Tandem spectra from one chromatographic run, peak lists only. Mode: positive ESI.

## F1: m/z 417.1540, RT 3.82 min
M/Z        height [%]
95.0818    27
99.0445    22
107.0839   20
127.0751   24
163.0810   22
167.0698   40
181.0500   100
182.1082   19
187.0849   26
189.1107   21
191.0682   100
193.0917   27
205.0808   25
213.1158   28
217.0853   37
237.1523   24
255.1538   22
263.0896   28
276.1914   24
292.0693   22
297.1128   20
329.1417   25
330.1295   20
337.2014   22
338.2001   22
381.2120   21
398.2170   20
417.1516   77

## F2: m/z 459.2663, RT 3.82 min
M/Z        height [%]
109.1026   27
143.1057   29
154.1195   30
163.0394   25
165.1385   23
169.1209   27
175.1150   25
177.1131   28
179.0670   23
196.0749   25
227.1236   48
245.1420   35
247.1399   24
267.0548   27
272.1803   23
283.1541   24
307.1493   28
381.2136   41
408.2460   35
416.2634   66
417.2606   32
418.2599   26
429.1551   27
441.2632   40
443.1987   23
457.2414   24
457.3199   29
459.2644   100

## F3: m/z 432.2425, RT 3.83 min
M/Z        height [%]
109.1002   83
127.1165   60
133.0297   62
163.0758   72
164.9845   57
165.0544   77
172.0877   48
183.0927   54
184.1295   56
192.0789   100
212.1103   48
233.0762   89
253.1436   52
258.1376   52
271.1570   57
288.1069   50
295.1423   62
297.0822   62
317.2143   63
361.1641   62
377.2638   57
379.2928   77
395.2061   47
395.2741   87
397.2487   58
397.2975   47
412.2268   61
412.2770   52

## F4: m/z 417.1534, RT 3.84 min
M/Z        height [%]
138.0602   16
139.0433   16
143.1090   20
163.1123   18
167.0704   18
177.0559   14
181.0481   85
181.0828   20
185.0992   20
187.1413   15
191.0701   100
196.0611   16
197.0824   15
205.0832   23
209.0767   20
216.0791   18
235.1345   15
253.1751   17
263.0941   23
263.1318   21
268.1563   16
313.1119   25
315.1262   16
325.0938   16
379.2355   14
397.2205   21
415.1982   27
417.1519   47

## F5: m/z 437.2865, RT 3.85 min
M/Z        height [%]
100.0826   4
103.0383   6
143.0381   6
164.0378   5
165.0873   8
169.0976   5
184.0731   5
216.0699   6
218.0882   4
233.0802   9
245.1425   6
247.2013   5
249.1461   6
267.1596   5
285.1023   7
377.2188   7
379.2386   4
409.2188   7
417.2570   4
418.1983   4
419.2271   4
419.2672   6
420.2766   6
421.2057   4
434.2599   4
435.2287   28
435.2596   23
437.2847   100

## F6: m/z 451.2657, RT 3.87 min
M/Z        height [%]
121.0292   6
185.0884   6
187.0786   6
191.1454   5
203.1382   5
204.1412   6
214.1188   6
223.0983   5
224.0565   8
233.1552   5
240.1430   6
243.1252   5
249.1413   7
251.1268   6
251.1610   11
252.1718   5
254.1132   6
267.0813   9
283.1470   5
335.1821   10
337.2033   5
341.1571   5
349.1248   6
391.2166   6
433.2498   9
434.2596   8
449.2495   35
451.2662   100

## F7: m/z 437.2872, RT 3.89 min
M/Z        height [%]
89.0573    6
133.0855   3
167.0709   4
176.1103   3
195.0620   3
203.1467   4
210.0890   4
213.1517   3
217.1362   3
223.0919   3
225.1127   4
233.0820   4
237.1071   5
244.1382   4
251.1623   5
267.1642   4
269.0954   3
315.1960   3
317.1550   5
360.1035   3
376.2163   3
399.1863   3
417.2557   13
418.2614   5
420.2802   4
435.1953   5
435.2697   44
437.2850   100

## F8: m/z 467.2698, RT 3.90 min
M/Z        height [%]
125.0551   8
139.0501   16
161.0979   7
163.1134   7
167.0674   14
169.0452   7
188.1148   8
219.0947   8
241.2017   7
245.1431   10
251.1247   14
251.1609   14
252.1594   7
265.1471   7
267.1506   8
276.0804   8
277.0952   12
295.1562   15
307.1721   9
313.1471   8
339.1536   7
349.1944   15
380.7081   7
403.2776   9
449.2639   12
465.2478   51
465.2874   16
467.2726   100

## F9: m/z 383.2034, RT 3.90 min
M/Z        height [%]
95.0504    46
99.0422    100
135.0812   31
137.0562   26
163.0451   40
167.1077   27
170.0812   56
175.0380   27
177.0904   26
193.1637   26
195.0640   36
209.1542   30
231.0965   24
231.1721   25
233.1228   37
237.1684   38
251.1248   29
267.1544   44
289.0908   25
291.0962   25
316.1435   30
356.1358   30
363.1579   26
364.2497   56
365.1857   29
367.0826   27
381.1700   51
381.2177   43

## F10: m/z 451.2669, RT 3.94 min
M/Z        height [%]
121.0435   4
135.0782   4
139.0473   5
139.0757   5
141.0566   6
169.1254   4
173.1171   6
181.1201   4
191.1099   5
203.1226   5
233.1107   5
251.1248   7
251.1650   10
265.1318   4
275.2039   5
285.1497   5
291.1495   5
302.1318   5
333.1683   10
335.1806   9
337.1910   4
344.1276   4
353.2213   5
376.2112   4
431.2589   5
433.2588   11
449.2513   55
451.2652   100

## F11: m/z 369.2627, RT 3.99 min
M/Z        height [%]
99.0434    18
99.0789    10
107.0819   10
122.0274   11
125.0919   16
139.1151   13
143.1038   10
173.1330   9
215.1747   10
227.1285   13
229.1421   41
241.1853   12
251.1136   8
259.1692   12
267.1588   16
277.2140   29
289.1849   12
312.1421   9
324.1569   11
331.1921   8
342.1458   8
349.1968   10
351.2472   13
352.2546   15
359.1950   10
367.2111   100
367.2598   11
369.2649   61

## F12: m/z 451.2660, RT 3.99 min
M/Z        height [%]
122.0432   7
123.0761   6
125.0950   8
135.0851   4
144.1093   6
191.1049   4
217.1481   5
217.9415   4
225.1122   16
249.1465   6
251.1241   16
255.1241   5
255.1544   5
305.1709   5
307.1560   5
327.1207   4
332.2294   5
333.1664   7
335.1756   8
336.1874   5
337.1674   5
351.2489   4
393.2202   9
431.2952   5
434.2210   5
449.2085   5
449.2548   42
451.2691   100

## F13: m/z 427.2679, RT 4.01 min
M/Z        height [%]
91.0504    12
95.0836    13
99.0801    11
111.0423   10
117.0917   10
125.0940   16
135.0746   11
173.1032   10
183.1000   12
220.1705   11
239.0952   9
246.0502   9
246.1178   9
267.1912   8
270.1438   9
311.1741   8
317.1738   10
324.1223   11
332.2328   8
365.1776   10
372.2732   8
373.2365   16
379.2045   11
389.2430   12
393.1774   9
415.1412   8
425.2516   22
427.2697   100

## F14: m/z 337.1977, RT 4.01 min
M/Z        height [%]
95.0626    5
95.0811    4
109.0980   5
145.0977   3
149.0970   5
161.1265   3
191.1030   4
195.1093   4
196.0662   3
207.0809   4
209.1137   3
215.1070   4
222.0752   3
229.1681   6
237.1128   3
245.1512   3
247.1297   4
256.1672   2
259.1963   5
299.1974   4
301.2015   4
303.1920   5
313.1054   2
313.1913   3
319.2734   3
321.1423   3
335.2220   5
337.1983   100

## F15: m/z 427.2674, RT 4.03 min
M/Z        height [%]
109.0627   30
109.1036   24
111.0778   31
114.0612   24
141.0929   39
143.1014   26
149.0958   27
151.0733   25
167.0671   31
169.1179   39
173.0810   25
175.1363   29
178.0614   35
183.0956   30
205.1157   28
225.0792   30
231.0623   29
262.1115   36
265.1547   27
267.1581   26
271.1740   25
275.1324   25
333.0620   29
357.2391   33
408.2423   27
409.2426   27
425.2548   59
427.2642   100

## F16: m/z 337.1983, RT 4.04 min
M/Z        height [%]
107.0825   8
125.0845   5
153.1270   6
159.0773   5
165.0169   5
165.0846   5
167.1045   8
168.0704   7
179.1059   5
197.1187   5
212.9773   4
223.1355   4
225.0782   6
235.0135   6
251.1243   4
257.1204   6
261.1468   12
263.1519   7
273.1810   5
277.1430   5
295.1556   4
307.1205   4
311.1693   4
314.1349   6
319.1694   10
335.1855   12
335.2232   17
337.2002   100

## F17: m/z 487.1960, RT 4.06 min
M/Z        height [%]
117.0553   12
125.0970   10
145.0710   12
149.0914   10
171.1096   11
188.0814   11
189.1151   10
191.0723   12
203.1024   11
207.0656   11
208.0641   10
211.1387   13
231.0952   11
241.0168   11
241.1175   11
245.0761   11
245.1178   11
247.1617   10
251.0735   16
251.1270   11
261.1103   78
265.1415   10
271.1350   13
325.1420   100
388.1833   12
395.2727   11
471.2608   19
485.2368   74

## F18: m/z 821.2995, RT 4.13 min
M/Z        height [%]
101.0606   36
141.0510   32
167.0693   40
175.1031   40
181.0488   50
184.0679   31
191.0691   34
205.0908   36
207.0642   100
237.1557   43
246.1565   32
262.1948   32
318.1833   35
337.1927   50
345.1378   64
355.1187   41
357.1385   63
367.1772   47
373.1245   53
375.2057   43
387.1383   33
395.2106   40
398.1317   36
403.1366   50
435.2705   36
451.2668   39
641.2270   64
642.2318   44

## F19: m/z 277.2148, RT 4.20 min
M/Z        height [%]
95.0445    8
123.0778   9
131.0845   7
137.1358   9
149.0963   7
163.0699   9
169.0988   10
171.1122   9
175.9966   5
178.0115   12
191.0885   16
193.1582   9
201.1291   7
203.0825   7
203.1039   10
205.1612   8
207.1339   10
221.1501   7
231.1748   8
231.2151   13
232.9117   6
233.1057   7
233.1508   12
234.1407   6
246.1880   8
257.1565   6
259.2171   10
277.2113   100

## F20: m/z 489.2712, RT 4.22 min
M/Z        height [%]
134.0898   45
141.0488   42
162.0668   42
167.1040   45
181.0542   47
184.0756   44
191.1035   42
223.0950   45
233.1138   100
245.1376   49
251.1269   39
253.0681   64
263.1291   40
285.1063   50
290.1402   44
293.1332   41
300.1435   45
363.0323   41
374.1641   46
384.2831   43
431.2433   41
471.2569   54
471.3384   41
472.2637   45
487.2332   93
487.2668   46
487.2874   49
487.3615   43

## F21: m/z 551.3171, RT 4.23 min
M/Z        height [%]
90.0622    13
105.1135   7
133.0874   16
149.0976   13
177.1106   24
184.0722   15
189.0439   7
210.0801   7
221.1132   9
221.1369   17
251.1224   7
258.1035   7
283.1788   8
297.1880   8
299.1223   7
335.1816   9
336.1813   12
355.1147   11
363.1880   7
379.1700   8
410.2237   12
433.1856   8
435.2299   14
531.3020   8
548.2689   8
548.3146   11
549.3140   46
551.3144   100

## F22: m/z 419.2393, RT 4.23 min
M/Z        height [%]
97.0638    14
107.0527   17
132.0774   16
167.0714   14
174.0891   19
179.1113   14
181.0512   46
191.0703   51
191.1071   19
200.1399   12
201.1375   18
207.0706   12
211.1338   19
227.1292   13
230.0448   14
235.0939   14
236.0965   15
242.1860   18
245.1430   17
274.1986   17
293.2143   12
295.0910   13
351.1248   15
359.2095   13
384.2178   17
400.3007   13
417.2097   37
419.2400   100

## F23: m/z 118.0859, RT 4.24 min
M/Z        height [%]
117.0707   12
118.0855   100

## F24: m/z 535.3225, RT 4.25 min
M/Z        height [%]
111.0785   7
173.0692   8
177.0551   8
192.1392   10
193.1209   12
207.0682   9
218.0962   10
221.1151   7
305.1750   8
307.1851   10
308.1561   8
309.1643   18
316.1880   10
317.1671   7
363.1791   7
363.2146   8
379.2131   11
419.2263   11
433.2211   11
447.2751   12
475.2658   7
498.2766   8
515.3080   7
516.2788   9
517.3066   19
519.3414   10
533.3070   42
535.3237   100

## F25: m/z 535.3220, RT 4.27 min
M/Z        height [%]
85.0306    6
99.0428    6
127.0768   6
167.1071   6
168.1102   6
169.0759   5
177.0616   5
195.1271   6
211.1377   6
213.1104   6
235.1317   6
266.1451   8
267.1550   8
278.1483   7
305.1714   9
308.1520   8
319.1481   6
325.0968   6
335.1777   7
341.1289   6
419.2357   10
446.1161   6
515.3013   12
518.3184   6
519.3365   9
533.2399   8
533.2998   37
535.3258   100

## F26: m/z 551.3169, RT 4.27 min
M/Z        height [%]
143.1061   16
167.1099   17
172.0906   10
175.1424   14
184.0726   13
185.0701   13
191.1418   15
211.0985   10
227.1248   11
251.0785   11
251.1629   14
263.2012   10
265.1433   11
295.1522   14
323.1798   19
335.1757   22
335.2002   11
337.1025   15
338.1025   17
350.1643   10
375.1782   11
393.1851   23
417.1540   11
444.2064   10
531.3224   10
548.2930   11
549.2914   56
551.3195   100

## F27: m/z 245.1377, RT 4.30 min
M/Z        height [%]
97.1026    18
125.0926   9
131.0646   5
143.1063   7
153.1205   11
155.0996   9
165.0238   9
165.1625   6
167.1006   6
171.1068   12
186.1262   9
187.1220   8
199.0977   6
207.1357   8
208.1439   4
228.1226   8
243.1329   7
245.1395   100

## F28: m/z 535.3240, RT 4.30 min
M/Z        height [%]
95.0833    11
99.0451    8
99.1146    9
109.1057   7
167.0631   7
177.1140   9
179.1013   8
181.0854   8
183.0662   7
183.1004   7
189.0901   8
203.1389   7
211.1110   7
221.1499   10
291.1493   12
309.1590   8
317.1793   19
319.1878   17
338.3403   11
374.3621   8
381.2313   8
389.1540   7
419.2378   8
517.2941   9
519.3301   7
532.2863   12
533.3073   51
535.3175   100

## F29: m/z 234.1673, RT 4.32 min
M/Z        height [%]
134.1028   46
148.1156   42
164.0682   44
215.1386   42
217.0155   43
217.1482   100
218.1520   28

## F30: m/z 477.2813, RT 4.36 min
M/Z        height [%]
99.0421    10
137.0609   21
143.0877   10
145.1072   11
149.0920   12
153.0931   10
161.1423   12
167.1157   13
174.1134   12
185.1081   10
189.0966   11
193.1236   26
211.1323   31
227.1297   14
233.1540   11
263.1284   10
271.0614   12
280.1003   13
281.1603   13
299.1664   11
301.0871   10
316.1845   10
337.1660   12
417.2228   11
461.2758   11
474.2860   11
475.2580   69
477.2773   100

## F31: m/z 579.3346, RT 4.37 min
M/Z        height [%]
89.0595    25
133.0852   65
143.1130   27
177.1147   45
195.1038   45
199.1300   31
200.1673   32
203.1449   32
221.1425   29
239.1440   30
265.1632   25
283.1794   28
291.1030   28
334.1750   24
337.0975   27
339.1227   24
349.1995   26
362.1732   30
390.1441   31
411.1927   43
415.0819   27
418.1001   35
437.2509   28
467.3258   24
476.1901   25
560.3210   25
576.3129   29
577.3356   100

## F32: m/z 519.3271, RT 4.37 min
M/Z        height [%]
131.0734   8
167.0675   8
171.1179   6
175.1119   5
183.1191   5
187.1182   7
192.1180   6
227.0856   6
231.1341   6
247.1695   6
251.1255   14
253.1363   7
255.0308   6
265.0903   6
267.0912   6
283.1689   6
291.1977   9
294.1807   6
310.1805   6
318.1972   6
333.1648   8
363.1749   7
419.2396   8
481.2521   6
502.2555   5
503.3178   8
517.2747   19
519.3248   100

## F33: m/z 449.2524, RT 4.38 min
M/Z        height [%]
97.0975    8
109.1015   8
113.0243   10
123.0408   9
171.1091   10
173.0946   9
181.0500   9
207.1346   8
232.0988   8
237.1877   8
260.1002   9
265.1368   9
270.1382   8
297.1018   8
309.1592   12
310.0636   8
351.1945   8
379.6575   8
391.2073   8
393.2681   12
425.1908   9
429.2276   9
432.2566   17
432.2984   9
433.2717   14
447.1582   9
447.2390   21
449.2498   100

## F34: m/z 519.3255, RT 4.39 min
M/Z        height [%]
89.0567    12
91.0521    11
93.0700    15
99.0741    12
103.0532   10
155.1483   11
163.1088   17
166.0768   10
167.0671   16
171.1183   11
175.1072   10
177.1131   15
191.1497   10
219.0757   10
238.9577   12
287.0979   10
311.1899   14
321.1472   10
363.1825   12
381.2507   13
391.2432   10
421.2581   13
453.2905   12
501.2640   23
503.3333   10
517.2751   32
517.3197   33
519.3286   100

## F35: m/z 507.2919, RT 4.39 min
M/Z        height [%]
95.0491    10
117.0946   7
118.0447   9
125.0997   8
147.1207   7
177.1176   6
182.1246   10
223.1688   7
232.0684   8
263.1986   6
283.1564   7
284.0981   9
313.2010   6
315.1323   6
335.1501   7
351.2189   7
359.2608   6
366.1566   6
391.2577   7
447.2306   7
471.2616   11
471.2953   8
488.2293   7
491.2422   7
491.2943   6
505.2271   12
505.2661   18
505.3322   100

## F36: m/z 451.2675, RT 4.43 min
M/Z        height [%]
95.0868    9
99.0420    13
121.0976   7
133.1018   8
156.1006   8
164.1093   8
183.1026   9
197.1372   7
235.1339   7
249.1160   7
249.1407   7
267.1520   14
279.0899   7
293.1435   9
299.1263   8
302.1478   7
311.1810   10
350.2099   14
351.2198   21
405.2151   8
413.3156   8
421.2174   7
433.1788   8
433.2366   8
434.2682   9
449.2001   9
449.2542   100
451.2699   49

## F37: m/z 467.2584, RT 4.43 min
M/Z        height [%]
99.0453    26
110.0674   16
111.0753   14
133.0641   13
139.1211   12
156.0910   16
177.1268   13
181.0470   13
181.1185   14
193.1185   19
209.1157   14
210.1200   12
228.1957   12
247.1264   12
251.1258   21
267.1382   13
267.1570   14
269.1547   16
289.1099   13
299.2146   12
351.1665   12
425.2246   14
432.2768   13
447.2406   25
449.2507   13
464.2622   13
465.2480   100
465.3302   13

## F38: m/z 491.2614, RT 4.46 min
M/Z        height [%]
97.0705    24
119.0889   15
137.0993   23
149.0949   16
151.0749   23
155.1018   17
161.0947   19
183.1040   19
190.0926   22
192.1354   15
209.0403   17
226.1022   19
227.1633   18
231.0940   23
289.2120   18
291.1934   17
304.0694   20
306.0629   16
310.1040   20
317.1600   15
335.1893   24
373.1853   21
431.2742   16
473.2750   16
475.3018   20
489.2465   34
489.2957   56
491.2683   100

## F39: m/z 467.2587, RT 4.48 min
M/Z        height [%]
99.0445    70
143.1061   21
161.0957   20
167.1007   19
179.0640   21
179.1375   19
187.0512   17
189.1062   23
191.1042   18
206.1320   25
209.0863   17
225.0944   28
269.1325   22
302.1676   21
317.2154   23
325.2549   22
349.1680   19
351.1712   21
363.1950   22
365.2067   25
395.1943   19
417.1508   22
434.2147   19
449.2612   26
451.2604   20
465.2460   100
465.3115   29
467.2624   52

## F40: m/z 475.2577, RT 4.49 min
M/Z        height [%]
132.0860   32
133.0987   50
155.0835   29
165.1248   24
183.1102   26
192.1491   48
211.1418   26
223.0924   47
231.1275   34
245.1413   37
251.1658   39
261.1469   30
295.1980   36
325.1585   36
343.2232   27
349.2127   26
378.2964   52
394.1135   27
406.1722   28
411.2287   28
417.2454   31
433.2935   30
438.3013   26
442.2531   29
455.1791   25
459.3142   35
468.7688   33
473.2603   100

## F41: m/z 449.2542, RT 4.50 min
M/Z        height [%]
95.0487    9
132.0639   11
137.1006   14
149.1006   12
167.1046   10
181.0571   12
189.1179   17
193.1188   14
195.1371   9
209.0748   18
225.1265   10
241.1444   17
259.1591   20
277.1492   15
301.1902   9
307.1512   9
333.2024   17
345.1755   12
351.2192   15
367.2156   9
369.2113   9
379.2184   9
429.2702   11
433.2635   14
434.2624   11
447.2281   25
447.2866   13
449.2585   100

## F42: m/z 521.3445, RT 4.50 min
M/Z        height [%]
110.0745   5
125.0935   6
160.1160   6
171.1036   11
176.0824   6
185.1398   8
233.1459   5
249.1460   7
251.1312   7
260.1379   6
271.2191   5
280.1635   5
297.1407   8
318.9249   5
333.1697   6
343.2245   6
363.1667   7
403.2498   5
446.2563   7
463.1939   7
484.3040   7
501.3394   5
506.2924   7
507.2038   5
518.2733   5
519.2401   8
519.3248   57
521.3404   100

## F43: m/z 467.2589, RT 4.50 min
M/Z        height [%]
99.0434    14
123.0861   19
139.0500   14
161.1141   13
163.0786   11
165.1257   11
167.1090   13
180.1572   14
211.1007   13
214.1340   12
217.1566   13
221.1155   14
230.1134   13
254.0965   16
260.1565   12
263.1996   12
267.1634   16
273.1216   15
275.1988   12
329.0800   12
351.2183   11
367.2101   12
381.2025   14
423.0811   16
451.2945   12
465.2408   29
465.2768   28
467.2611   100

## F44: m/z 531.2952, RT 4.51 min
M/Z        height [%]
89.0625    51
109.1012   29
121.0973   30
156.0695   30
176.1064   34
206.0846   31
211.0837   28
213.1056   47
229.1497   29
234.1137   56
261.1418   62
313.1573   31
319.2253   33
349.1969   40
351.0980   30
351.2120   36
357.2056   32
358.1368   32
374.1952   34
375.2231   33
383.2384   34
429.2256   33
433.2567   39
447.2343   33
479.2791   32
497.2658   50
528.3129   33
529.2705   100

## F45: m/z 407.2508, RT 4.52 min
M/Z        height [%]
98.1039    14
106.0471   10
109.0981   14
110.0382   10
113.0598   13
123.0432   9
133.0994   17
136.0391   15
165.0915   11
174.1029   12
185.0865   10
201.1295   14
227.0283   14
235.1327   13
243.1356   12
261.1556   10
275.2147   10
280.1200   10
299.2706   18
303.0688   13
305.1826   11
333.2032   27
335.7142   9
347.0462   11
389.2338   12
405.1765   10
405.2289   18
407.2491   100

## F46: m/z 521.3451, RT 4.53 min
M/Z        height [%]
132.0844   6
135.0798   6
141.0896   6
149.0945   6
163.0822   6
167.1067   7
179.0663   6
183.1012   8
207.0904   7
211.0394   6
247.0733   6
263.1318   13
265.1540   9
283.1517   8
298.0827   6
309.0935   6
313.1848   6
335.1194   7
345.1946   6
348.2232   5
353.2279   6
378.0671   7
405.2197   6
416.1485   6
467.2835   7
503.3291   9
519.3259   47
521.3431   100

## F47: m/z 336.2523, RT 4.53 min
M/Z        height [%]
108.0849   12
115.0704   6
122.1006   6
133.0975   7
143.1060   5
157.1070   8
168.0654   9
191.1010   6
192.1341   5
219.1320   7
234.1554   7
237.1089   5
262.2236   4
263.2266   8
276.0284   5
277.2176   7
284.2159   6
290.2096   16
297.0955   5
298.2537   6
308.2266   7
312.2024   5
317.2438   5
319.2785   5
334.1428   7
334.1663   7
334.1990   16
336.2530   100

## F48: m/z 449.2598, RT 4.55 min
M/Z        height [%]
93.0449    8
109.0686   8
119.0808   7
167.0721   11
177.0892   9
207.1377   9
225.1069   7
227.1270   7
233.1160   7
258.1129   8
264.1295   7
265.1498   7
293.1269   7
293.1693   8
323.1648   7
333.1992   8
335.2013   7
347.1667   8
348.1930   7
351.1795   8
351.2089   11
429.2359   12
433.2275   8
433.2720   16
447.1935   11
447.2372   35
447.2930   9
449.2541   100

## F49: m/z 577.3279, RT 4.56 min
M/Z        height [%]
125.0990   46
127.0734   37
133.0851   30
143.1064   29
157.1028   42
165.0715   34
193.1161   42
205.1174   30
231.1260   62
263.1258   32
264.1230   54
267.1725   35
277.1459   30
328.2085   29
329.1312   35
335.1732   35
337.1118   70
339.1547   47
363.1785   33
363.2058   29
365.2032   49
391.2690   28
417.1665   48
437.2528   30
543.3651   37
557.3093   33
575.3271   100
575.3787   64

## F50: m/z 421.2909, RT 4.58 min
M/Z        height [%]
123.0430   7
131.0917   9
147.0396   7
147.1160   8
166.0881   7
177.0476   8
181.1623   9
183.0967   8
185.1542   10
189.1549   7
195.0150   10
215.1405   7
234.1434   7
240.2293   100
241.2343   7
280.2350   8
283.1964   7
321.1783   8
336.1012   7
358.2093   7
383.2556   8
403.2283   9
403.2877   14
404.2842   8
410.2008   7
419.2450   20
419.2781   18
421.2921   98

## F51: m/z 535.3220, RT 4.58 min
M/Z        height [%]
123.0432   11
125.0984   10
143.1014   17
159.1161   11
161.0959   11
165.1315   11
167.0637   9
183.1025   15
193.1167   14
261.1076   9
265.1439   23
281.1965   10
309.1622   19
331.1921   10
366.1775   9
375.2101   10
377.1903   9
393.2261   12
419.2387   11
435.2395   17
475.2607   12
483.3088   9
504.1492   11
515.2921   10
517.3188   11
519.3206   9
533.3098   53
535.3245   100

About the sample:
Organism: Homo sapiens
MS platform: maXis
Study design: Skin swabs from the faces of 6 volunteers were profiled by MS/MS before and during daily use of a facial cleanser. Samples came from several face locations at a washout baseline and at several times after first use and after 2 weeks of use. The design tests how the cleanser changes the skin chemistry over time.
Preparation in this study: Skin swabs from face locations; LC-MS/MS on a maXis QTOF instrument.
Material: facial skin swab
Time: day 1, 8 hours after first use
Treatment: Colgate facial cleanser
Study: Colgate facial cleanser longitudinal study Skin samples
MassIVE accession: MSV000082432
